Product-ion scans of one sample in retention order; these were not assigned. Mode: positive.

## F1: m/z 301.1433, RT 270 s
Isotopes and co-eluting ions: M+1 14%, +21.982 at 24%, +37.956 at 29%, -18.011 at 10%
56.963 = 125
124.045 = 626
140.036 = 125
140.046 = 125
152.028 = 125
153.018 = 250
170.049 = 999
209.107 = 125

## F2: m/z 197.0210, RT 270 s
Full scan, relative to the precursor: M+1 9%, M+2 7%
72.937 = 999
152.920 = 500

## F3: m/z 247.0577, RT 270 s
56.961 = 82
60.058 = 82
70.066 = 247
71.049 = 82
72.077 = 165
112.081 = 165
112.895 = 82
118.083 = 999
124.083 = 165
130.097 = 247
159.108 = 82
164.113 = 82
170.051 = 82

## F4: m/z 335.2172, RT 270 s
60.076 = 113
85.030 = 963
159.064 = 362
218.134 = 999

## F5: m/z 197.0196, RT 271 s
70.960 = 999
81.068 = 999
96.042 = 999
114.942 = 999

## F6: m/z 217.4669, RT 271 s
84.075 = 200
85.027 = 999
96.044 = 200
98.052 = 200
126.058 = 200
138.055 = 200
144.069 = 200

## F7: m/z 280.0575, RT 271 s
40.959 = 999
40.967 = 302
86.092 = 151
86.097 = 151
120.083 = 604
133.058 = 151
149.018 = 302
150.033 = 302

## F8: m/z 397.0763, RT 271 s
112.886 = 400
156.035 = 200
158.048 = 200
176.066 = 599
176.081 = 200
296.013 = 200
296.044 = 400
324.072 = 999
324.089 = 200

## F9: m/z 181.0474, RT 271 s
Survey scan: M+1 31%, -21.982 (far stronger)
54.985 = 171
98.670 = 43
98.973 = 999

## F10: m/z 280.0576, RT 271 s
40.959 = 225
57.030 = 45
59.062 = 225
60.081 = 90
60.085 = 45
76.037 = 45
85.026 = 999
86.089 = 45
120.079 = 225
144.095 = 45
149.016 = 45
150.026 = 90
201.051 = 45
202.050 = 45

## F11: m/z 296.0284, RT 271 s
279.117 = 999

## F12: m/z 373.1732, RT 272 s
112.053 = 135
156.037 = 999
184.074 = 135
184.088 = 135
242.081 = 269
242.092 = 403
253.103 = 135
256.087 = 269
355.179 = 135
373.174 = 135

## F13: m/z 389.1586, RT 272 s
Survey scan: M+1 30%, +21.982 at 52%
156.034 = 95
157.103 = 95
200.060 = 189
210.050 = 95
211.157 = 95
240.037 = 95
258.058 = 999

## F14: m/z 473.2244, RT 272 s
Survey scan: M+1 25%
218.142 = 999

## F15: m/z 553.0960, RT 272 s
165.968 = 38
278.010 = 38
296.037 = 999
296.059 = 37

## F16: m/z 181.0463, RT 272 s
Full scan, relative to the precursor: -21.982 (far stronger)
54.985 = 176
56.967 = 70
96.076 = 35
98.977 = 999

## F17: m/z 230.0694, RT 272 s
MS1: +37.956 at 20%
54.987 = 250
56.960 = 125
56.968 = 125
90.056 = 250
98.977 = 999
112.049 = 125
124.037 = 125
125.082 = 125
140.038 = 125

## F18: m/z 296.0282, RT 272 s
279.115 = 999
279.141 = 999

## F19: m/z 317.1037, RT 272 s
113.983 = 999
136.933 = 999

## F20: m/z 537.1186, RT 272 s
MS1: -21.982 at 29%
147.063 = 153
280.048 = 458
281.048 = 153
282.041 = 153
295.999 = 305
296.023 = 999
296.049 = 610
537.116 = 305

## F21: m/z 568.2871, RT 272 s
104.050 = 72
169.098 = 36
229.091 = 36
253.121 = 36
271.100 = 36
271.114 = 108
288.146 = 36
311.133 = 108
434.179 = 36
469.199 = 36
469.235 = 108
568.286 = 999

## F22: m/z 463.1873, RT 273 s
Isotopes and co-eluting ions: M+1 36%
222.011 = 69
224.099 = 139
242.000 = 69
242.101 = 999
242.125 = 69
244.075 = 139
280.048 = 139
302.103 = 69
325.125 = 139
343.119 = 69
445.178 = 69

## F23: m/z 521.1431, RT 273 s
264.084 = 278
264.253 = 139
265.264 = 139
265.278 = 417
280.062 = 999
283.288 = 278

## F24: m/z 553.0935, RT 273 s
237.997 = 87
296.037 = 999
405.002 = 44
417.027 = 44
553.099 = 87

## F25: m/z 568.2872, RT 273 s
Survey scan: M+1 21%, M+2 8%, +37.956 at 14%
271.121 = 62
271.141 = 41
281.138 = 21
288.129 = 21
288.162 = 41
316.172 = 41
423.199 = 21
451.194 = 41
451.212 = 21
469.208 = 62
469.226 = 62
469.247 = 21
505.254 = 21
533.247 = 21
551.234 = 21
551.267 = 41
566.521 = 21
568.282 = 999

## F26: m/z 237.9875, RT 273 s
59.048 = 999
94.072 = 999
94.928 = 999
120.049 = 999
121.102 = 999
152.925 = 999
152.937 = 999
177.054 = 999
178.071 = 999
192.083 = 999
193.054 = 999
194.059 = 999
196.908 = 999

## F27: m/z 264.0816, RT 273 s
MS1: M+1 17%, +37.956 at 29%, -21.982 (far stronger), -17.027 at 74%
40.962 = 83
45.044 = 999
90.055 = 56
98.022 = 56

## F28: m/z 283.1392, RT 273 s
81.048 = 227
122.075 = 113
134.070 = 227
134.078 = 113
144.047 = 340
151.090 = 999
151.111 = 227
176.076 = 113
184.076 = 227
184.089 = 113

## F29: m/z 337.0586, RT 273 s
81.993 = 250
114.891 = 250
115.987 = 500
118.080 = 250
120.097 = 250
141.997 = 500
144.012 = 500
144.024 = 500
187.999 = 999
206.000 = 250
206.014 = 500
218.142 = 500

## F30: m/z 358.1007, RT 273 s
86.093 = 999
112.888 = 999
140.071 = 999
186.016 = 999
341.341 = 999

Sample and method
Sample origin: Homo sapiens
Mass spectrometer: ABI Sciex 6600 TripleTOF
This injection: genotype: circLARP2 knockout; material: Cultured cells; strain: PLC/PRF/5 (PLC) hepatocellular carcinoma cell line; chromatography: HILIC; ACQUITY UPLC BEH Amide (100 x 2.1mm,1.7um)
Data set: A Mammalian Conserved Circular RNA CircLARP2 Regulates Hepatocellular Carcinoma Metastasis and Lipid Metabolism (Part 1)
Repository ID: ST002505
